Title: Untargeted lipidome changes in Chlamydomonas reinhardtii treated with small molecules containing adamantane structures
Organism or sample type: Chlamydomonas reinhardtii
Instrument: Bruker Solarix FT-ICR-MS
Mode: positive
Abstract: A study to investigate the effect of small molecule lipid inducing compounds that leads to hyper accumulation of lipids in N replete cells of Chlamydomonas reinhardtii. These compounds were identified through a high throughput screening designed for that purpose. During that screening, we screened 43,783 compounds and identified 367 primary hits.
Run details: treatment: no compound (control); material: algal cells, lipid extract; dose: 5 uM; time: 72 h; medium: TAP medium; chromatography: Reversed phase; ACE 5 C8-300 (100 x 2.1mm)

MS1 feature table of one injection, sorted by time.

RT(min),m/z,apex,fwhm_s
26.22,790.589,5.1e6,2
26.22,354.279,4.5e6,13
26.22,865.545,3.2e6,21
26.22,893.515,2.4e6,4
26.22,766.604,2.1e6,10
26.22,244.860,1.8e6,6
26.23,853.655,2.0e6,8
26.23,607.546,1.9e6,7
26.23,765.790,1.8e6,9
26.24,854.655,2.0e6,13
26.25,890.546,2.1e6,18
26.26,795.487,4.0e6,14
26.26,890.610,3.6e6,20
26.26,819.624,2.2e6,7
26.26,1807.995,1.8e6,7
26.27,864.542,5.8e6,21
26.27,838.535,5.3e6,17
26.27,746.469,4.1e6,17
26.27,1944.786,3.0e6,27
26.27,853.579,2.3e6,11
26.27,419.324,1.7e6,13
26.29,432.314,3.3e6,15
26.30,406.293,6.3e6,13
26.30,890.693,4.1e6,14
26.30,1450.811,3.5e6,26
26.30,419.308,3.4e6,13
26.30,893.509,2.2e6,7
26.30,854.605,1.8e6,6
26.30,406.320,1.7e6,17
26.31,244.862,5.9e6,5
26.31,766.593,3.6e6,14
26.31,406.307,3.1e6,12
26.31,735.390,2.9e6,7
26.31,373.267,2.6e6,16
26.31,880.607,2.1e6,14
26.31,1607.187,1.9e6,9
26.32,772.572,2.7e6,19
26.32,397.781,2.6e6,13
26.32,873.551,2.4e6,8
26.32,880.686,1.9e6,15
